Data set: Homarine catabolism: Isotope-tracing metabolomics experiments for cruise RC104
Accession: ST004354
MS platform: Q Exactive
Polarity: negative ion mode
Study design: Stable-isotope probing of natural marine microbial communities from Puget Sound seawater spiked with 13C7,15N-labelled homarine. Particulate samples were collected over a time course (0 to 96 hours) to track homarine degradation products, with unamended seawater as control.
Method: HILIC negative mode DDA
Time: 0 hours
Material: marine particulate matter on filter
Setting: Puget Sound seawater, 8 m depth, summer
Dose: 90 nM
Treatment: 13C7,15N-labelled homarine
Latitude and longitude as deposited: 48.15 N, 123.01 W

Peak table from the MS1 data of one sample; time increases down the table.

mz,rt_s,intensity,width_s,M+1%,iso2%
252.8838,515,4.7e4,43,-,-
118.0034,515,2.4e4,9,-,-
215.9930,515,2.2e4,51,-,-
236.8898,515,1.8e4,10,-,-
96.9587,516,4.1e4,33,-,-
211.0663,516,1.4e4,9,-,-
176.0919,517,4.2e4,16,-,-
144.9204,517,1.8e4,51,-,-
242.0777,518,4.3e4,16,-,-
61.0254,518,2.4e4,41,-,-
354.8769,518,1.8e4,7,-,-
157.0108,518,1.2e4,16,-,-
356.8750,520,5.6e4,31,-,-
307.6771,520,5.1e4,50,-,-
61.0357,520,3.4e4,12,-,-
240.8149,520,1.9e4,28,-,-
78.9304,520,1.9e4,23,-,-
94.9124,520,1.3e4,18,-,-
160.8420,521,7.9e4,24,-,-
205.9001,521,5.2e4,17,-,-
158.8440,521,3.9e4,21,-,-
136.9082,521,3.8e4,21,-,-
198.8242,521,2.5e4,20,-,-
212.2384,521,2.1e4,11,-,-
207.8982,521,2.0e4,16,-,-
78.8806,521,1.8e4,14,-,-
459.8643,522,3.8e4,10,-,-
138.9062,522,3.8e4,51,-,-
63.9912,522,2.5e4,41,-,-
235.9295,522,2.0e4,13,-,-
375.6043,523,6.9e4,15,-,-
457.8662,523,4.1e4,12,-,-
377.6022,523,3.8e4,24,-,-
220.8932,523,3.8e4,15,-,-
179.8433,523,3.6e4,15,-,-
455.8684,523,3.5e4,12,-,-
181.8413,523,2.9e4,26,-,-
266.7342,523,2.8e4,10,-,-
61.0024,523,2.2e4,70,-,-
123.6820,523,1.4e4,78,-,-
302.7308,523,1.2e4,9,-,-
264.7362,524,7.5e4,14,-,-
389.6681,524,6.7e4,23,-,-
262.7383,524,6.7e4,15,-,-
218.8953,524,6.7e4,47,-,-
391.6662,524,5.7e4,28,-,-
162.8399,524,4.1e4,13,-,-
200.8221,524,3.7e4,13,-,-
298.6866,524,3.6e4,25,-,-
472.8595,524,2.7e4,11,-,-
176.8487,524,1.9e4,11,-,-
330.8845,524,1.7e4,6,-,-
203.9020,526,2.8e4,19,-,-
360.8710,526,2.6e4,18,-,-
245.8076,526,2.4e4,23,-,-
61.0199,526,2.2e4,20,-,-
81.1038,526,1.8e4,22,-,-
129.0545,526,1.3e4,15,-,-
94.0285,526,1.2e4,6,-,-
211.2789,527,5.2e4,15,-,-
212.0181,527,4.2e4,25,-,-
470.8613,527,3.0e4,12,-,-
393.6638,527,2.5e4,17,-,-
80.8771,527,2.2e4,35,-,-
198.0779,527,1.9e4,15,-,-
80.7278,527,1.7e4,19,-,-
233.9316,528,2.9e4,17,-,-
160.0969,528,2.3e4,16,-,-
158.9553,528,1.5e4,35,-,-
61.0363,529,6.9e4,13,-,-
163.0615,529,6.4e4,8,-,-
171.0667,529,4.8e4,20,-,-
61.9980,529,4.4e4,31,-,-
134.9594,529,4.3e4,67,-,-
373.6065,529,4.2e4,29,-,-
147.0665,529,4.2e4,5,-,-
159.0666,529,4.0e4,9,-,-
212.2362,529,2.7e4,40,-,-
61.0017,529,2.6e4,19,-,-
387.6702,529,2.5e4,28,-,-
144.0556,529,2.2e4,45,-,-
121.0394,529,2.2e4,18,-,-
111.0187,529,1.9e4,42,-,-
133.0396,529,1.9e4,6,-,-
212.3614,529,1.8e4,9,-,-
212.8763,529,1.8e4,27,-,-
231.9336,529,1.7e4,11,-,-
78.9544,529,1.4e4,16,-,-
65.0132,531,7.9e4,8,-,-
105.0445,531,7.7e4,6,-,-
68.0128,531,6.9e4,10,-,-
86.0234,531,6.5e4,19,-,-
122.0347,531,6.1e4,7,-,-
99.0186,531,5.5e4,7,-,-
65.9972,531,4.7e4,14,-,-
138.0662,531,4.5e4,6,-,-
97.0394,531,3.9e4,15,-,-
157.0509,531,3.9e4,9,-,-
125.0344,531,3.3e4,10,-,-
162.0662,531,3.1e4,14,-,-
173.0823,531,3.1e4,13,-,-
108.0190,531,2.8e4,5,-,-
100.0390,531,2.7e4,11,-,-
76.9867,531,2.3e4,8,-,-
138.0219,531,2.2e4,29,-,-
80.9287,531,1.9e4,11,-,-
241.7671,531,1.8e4,31,-,-
138.0297,531,1.8e4,8,-,-
122.9663,531,1.7e4,11,-,-
118.9101,531,1.5e4,30,-,-
212.8741,532,5.2e4,20,-,-
169.8486,532,4.9e4,53,-,-
96.9104,532,2.5e4,10,-,-
212.1230,532,2.2e4,71,-,-
101.0231,532,2.0e4,21,-,-
61.0097,532,1.6e4,12,-,-
172.9569,532,1.4e4,9,-,-
358.8730,533,5.1e4,41,-,-
133.0144,533,2.3e4,15,-,-
160.9483,533,1.3e4,16,-,-
61.0360,534,4.6e4,30,-,-
215.0820,534,1.6e4,12,-,-
248.9728,534,1.6e4,12,-,-
160.9532,534,1.4e4,8,-,-
106.9795,536,1.7e4,18,-,-
156.9384,536,1.5e4,9,-,-
208.1098,537,6.5e4,30,37,-
134.0712,537,3.4e4,17,-,-
226.7603,538,4.2e4,56,-,-
300.6845,538,4.1e4,50,-,-
63.9994,538,3.6e4,56,-,-
211.9115,538,3.5e4,11,-,-
123.6591,538,1.2e4,93,-,-
192.9717,538,1.2e4,11,-,-
123.6371,538,1.1e4,11,-,-
78.8806,538,1.1e4,11,-,-
417.2279,540,2.5e4,42,-,-
202.8199,541,1.9e4,30,-,-
71.0125,541,1.6e4,7,-,-
116.0704,542,6.1e4,24,-,-
212.0255,542,1.9e4,62,-,-
94.9629,542,1.4e4,13,-,-
141.0658,543,4.3e4,10,-,-
121.0282,543,3.1e4,30,-,-
268.0708,543,1.2e4,8,-,-
88.0391,544,6.5e4,97,-,-
298.6839,544,6.3e4,45,-,-
292.6902,544,5.7e4,48,-,-
151.0251,544,5.1e4,17,-,-
216.8974,544,3.4e4,41,-,-
111.0551,544,3.3e4,22,-,-
100.0026,544,1.4e4,10,-,-
117.0908,544,1.2e4,16,-,-
169.0973,545,1.5e4,19,-,-
167.8505,547,3.3e4,49,-,-
191.9748,547,2.0e4,16,-,-
80.9021,547,1.8e4,42,-,-
110.0428,547,1.6e4,14,-,-
90.9322,548,2.5e4,35,-,-
156.9967,548,2.1e4,57,-,-
234.8920,548,1.9e4,12,-,-
308.6758,549,5.0e4,51,-,-
212.1315,549,3.6e4,35,-,-
78.9305,549,1.5e4,14,-,-
336.3270,549,1.2e4,6,-,-
110.0347,551,3.7e4,15,-,-
149.0458,551,1.7e4,13,-,-
254.8878,551,1.3e4,15,-,-
118.0398,552,4.7e4,8,-,-
190.9741,552,3.5e4,28,-,-
243.7651,552,3.4e4,16,-,-
96.0554,552,3.1e4,21,-,-
228.0694,552,2.3e4,167,-,-
198.0779,552,2.1e4,11,-,-
141.9652,552,2.0e4,20,-,-
96.9343,552,1.7e4,33,-,-
196.8969,553,3.4e4,51,-,-
194.8991,553,2.6e4,47,-,-
118.0034,553,2.0e4,32,-,-
240.8150,553,2.0e4,9,-,-
171.8467,553,1.8e4,15,-,-
116.0241,553,1.8e4,19,-,-
127.0501,553,1.8e4,6,-,-
206.1623,553,1.6e4,25,-,-
146.0712,554,2.0e4,21,-,-
121.0031,554,1.7e4,46,-,-
143.9144,554,1.5e4,7,-,-
90.0084,554,1.4e4,10,-,-
101.0231,554,1.2e4,10,-,-
133.9839,555,4.7e4,35,-,-
211.2779,555,3.7e4,10,-,-
165.0183,555,3.6e4,21,-,-
155.9992,555,2.3e4,11,-,-
80.9291,555,1.4e4,11,-,-
160.9533,555,1.4e4,14,-,-
160.9483,555,1.3e4,26,-,-
176.9012,555,1.2e4,8,-,-
212.8742,557,4.3e4,24,-,-
142.9619,557,2.0e4,31,-,-
166.9564,557,1.1e4,12,-,-
143.1066,558,3.3e4,47,-,-
61.0161,558,2.5e4,11,-,-
236.8898,558,2.0e4,32,-,-
206.9518,558,1.4e4,15,-,-
153.0658,559,3.5e4,11,-,-
172.9759,559,2.9e4,35,-,-
285.7072,559,2.1e4,9,-,-
99.9245,559,1.6e4,10,-,-
134.9807,560,5.0e4,32,-,-
121.0283,560,4.3e4,12,-,-
123.9008,560,3.3e4,27,-,-
212.1322,560,2.9e4,20,-,-
74.0234,560,2.4e4,114,-,-
129.0546,560,1.5e4,15,-,-
157.0106,560,1.4e4,23,-,-
134.0712,562,2.7e4,15,-,-
94.9125,562,2.4e4,13,-,-
146.0964,562,2.3e4,35,-,-
199.1695,562,2.2e4,26,-,-
212.3613,562,1.3e4,10,-,-
250.7385,563,6.9e4,11,-,-
243.7547,563,3.9e4,10,-,-
261.7288,563,3.6e4,15,-,-
241.7574,564,5.7e4,13,-,-
252.7361,564,4.6e4,13,-,-
255.7354,564,4.3e4,15,-,-
260.7302,564,4.0e4,18,-,-
163.8954,564,3.9e4,25,-,-
248.7406,564,3.3e4,11,-,-
239.7599,564,3.3e4,10,-,-
300.6841,564,1.9e4,7,-,-
93.0081,566,2.1e4,15,-,-
212.0172,567,3.5e4,31,-,-
136.8615,567,2.5e4,13,-,-
121.0395,567,2.1e4,21,-,-
66.0084,567,1.8e4,10,-,-
119.0238,567,1.5e4,10,-,-
296.6887,568,4.0e4,11,-,-
228.8769,568,3.9e4,14,-,-
151.0601,568,3.2e4,17,-,-
262.7280,568,2.9e4,14,-,-
94.9917,568,1.6e4,36,-,-
206.7883,569,8.1e4,14,-,-
141.0002,569,7.3e4,48,-,-
204.7908,569,6.6e4,18,-,-
212.1230,569,2.0e4,20,-,-
256.7348,569,1.3e4,17,-,-
132.9512,569,1.3e4,11,-,-
176.8164,570,8.0e4,22,-,-
215.7804,570,5.9e4,13,-,-
208.7857,570,4.2e4,15,-,-
226.8791,570,3.4e4,17,-,-
258.7326,570,3.2e4,18,-,-
211.9113,570,3.1e4,13,-,-
180.8119,570,3.0e4,21,-,-
212.2363,570,3.0e4,18,-,-
212.7849,570,2.7e4,12,-,-
152.9466,570,2.2e4,27,-,-
182.8097,570,1.5e4,22,-,-
166.9269,570,1.4e4,15,-,-
208.9404,570,1.2e4,10,-,-
125.8986,570,1.2e4,17,-,-
171.8307,572,3.2e4,8,-,-
88.0027,572,1.1e4,12,-,-
213.7833,573,8.5e4,18,-,-
199.8598,573,7.1e4,18,-,-
138.8744,573,6.9e4,40,-,-
216.7799,573,2.9e4,17,-,-
171.1381,573,2.3e4,40,-,-
203.9020,573,1.7e4,24,-,-
214.7824,574,2.9e4,19,-,-
252.7391,574,2.3e4,19,-,-
76.9576,574,2.0e4,28,-,-
282.0840,574,1.8e4,18,-,-
101.0343,574,1.2e4,10,-,-
153.8675,576,5.2e4,40,-,-
212.1305,576,2.9e4,18,-,-
156.8723,576,2.5e4,22,-,-
217.7783,576,2.1e4,9,-,-
80.9289,576,1.3e4,12,-,-
211.7857,577,4.8e4,18,-,-
208.7889,577,2.6e4,20,-,-
162.8399,577,2.2e4,19,-,-
136.8919,577,1.2e4,10,-,-
239.1396,577,1.1e4,17,-,-
201.8577,578,7.0e4,20,-,-
131.0350,578,6.4e4,5,-,-
135.8936,578,4.3e4,81,-,-
61.0361,578,3.9e4,23,-,-
203.8549,578,3.5e4,17,-,-
164.8382,578,3.4e4,10,-,-
140.8714,578,3.0e4,36,-,-
177.0772,578,2.3e4,19,-,-
193.8148,578,1.8e4,21,-,-
116.8922,578,1.7e4,14,-,-
220.7860,579,3.9e4,19,-,-
201.8014,579,3.7e4,19,-,-
155.8646,581,3.0e4,37,-,-
158.8695,581,1.7e4,9,-,-
151.9502,581,1.4e4,8,-,-
61.0176,582,6.6e4,5,-,-
211.2794,582,2.4e4,6,-,-
206.7912,582,2.4e4,15,-,-
96.9529,582,1.7e4,8,-,-
61.0032,582,1.5e4,25,-,-
218.7883,583,5.9e4,19,-,-
186.9238,583,3.6e4,25,-,-
216.7904,583,3.1e4,23,-,-
212.2368,583,1.6e4,27,-,-
118.0034,583,1.6e4,18,-,-
136.8763,585,8.0e4,42,-,-
154.8744,585,2.9e4,24,-,-
61.9980,585,2.4e4,10,-,-
132.8990,585,2.4e4,31,-,-
137.8906,585,2.0e4,52,-,-
222.7836,585,1.8e4,8,-,-
168.8837,585,1.5e4,19,-,-
174.8275,585,1.2e4,13,-,-
172.8311,586,1.7e4,31,-,-
171.1380,586,1.4e4,19,-,-
149.0458,587,1.8e4,17,-,-
166.8322,587,1.3e4,27,-,-
61.1154,588,2.0e4,14,-,-
136.8620,590,8.3e4,38,-,-
121.0507,590,7.7e4,8,-,-
107.0431,590,7.4e4,14,-,-
136.0504,590,7.0e4,10,-,-
157.0509,590,6.8e4,6,-,-
133.0508,590,6.2e4,18,-,-
163.0615,590,5.8e4,10,-,-
93.0081,590,5.7e4,6,-,-
118.0398,590,5.6e4,18,-,-
171.0666,590,5.6e4,17,-,-
186.0776,590,5.3e4,6,-,-
159.0666,590,4.9e4,17,-,-
107.0237,590,4.8e4,18,-,-
175.0616,590,4.6e4,11,-,-
110.0347,590,4.4e4,17,-,-
147.0665,590,4.1e4,17,-,-
144.0555,590,3.4e4,10,-,-
137.0344,590,3.3e4,18,-,-
90.0084,590,3.2e4,15,-,-
146.0712,590,2.9e4,6,-,-
121.0395,590,2.9e4,7,-,-
116.0241,590,2.8e4,18,-,-
65.9972,590,2.5e4,32,-,-
172.0619,590,2.4e4,16,-,-
123.0187,590,1.9e4,10,-,-
152.0454,590,1.8e4,14,-,-
160.0506,590,1.7e4,20,-,-
248.9729,590,1.7e4,34,-,-
96.0077,590,1.6e4,73,-,-
100.0027,590,1.3e4,11,-,-
171.8310,591,6.2e4,38,-,-
178.8330,591,5.7e4,22,-,-
114.8943,591,2.2e4,36,-,-
170.8808,591,1.8e4,21,-,-
136.8919,591,1.3e4,10,-,-
208.9340,592,5.8e4,62,-,-
224.8114,592,5.1e4,26,-,-
61.0257,592,2.2e4,58,-,-
291.0665,593,1.9e4,12,-,-
61.0184,595,3.4e4,7,-,-
166.8339,595,3.0e4,23,-,-
96.9531,595,2.6e4,16,-,-
180.0657,595,2.4e4,34,-,-
187.0967,595,2.1e4,40,-,-
214.9446,595,1.7e4,21,-,-
168.8311,595,1.5e4,28,-,-
199.1696,595,1.2e4,15,-,-
96.9207,596,5.6e4,18,-,-
289.0693,596,4.4e4,19,-,-
253.0925,596,2.7e4,22,-,-
248.9243,596,2.0e4,26,-,-
174.8278,596,1.8e4,12,-,-
115.0387,596,1.4e4,8,-,-
250.9214,596,1.3e4,23,-,-
172.9102,596,1.2e4,26,-,-
292.9581,596,1.2e4,15,-,-
202.0400,596,1.2e4,12,-,-
193.8147,597,1.2e4,8,-,-
99.9244,597,1.2e4,15,-,-
312.9081,598,4.1e4,40,-,-
212.9474,598,3.3e4,18,-,-
61.9980,598,2.9e4,26,-,-
314.9051,598,2.1e4,42,-,-
228.8057,598,1.8e4,22,-,-
152.0454,598,1.3e4,17,-,-
173.8281,599,2.6e4,18,-,-
138.8590,599,1.9e4,40,-,-
174.8600,599,1.6e4,28,-,-
178.8579,599,1.6e4,59,-,-
118.9505,601,2.0e4,51,-,-
190.8442,601,1.7e4,37,-,-
156.0043,601,1.4e4,21,-,-
141.0658,601,1.3e4,36,-,-
132.9532,601,1.2e4,9,-,-
330.9186,602,3.0e4,37,-,-
311.9117,602,1.7e4,21,-,-
61.0361,603,3.7e4,18,-,-
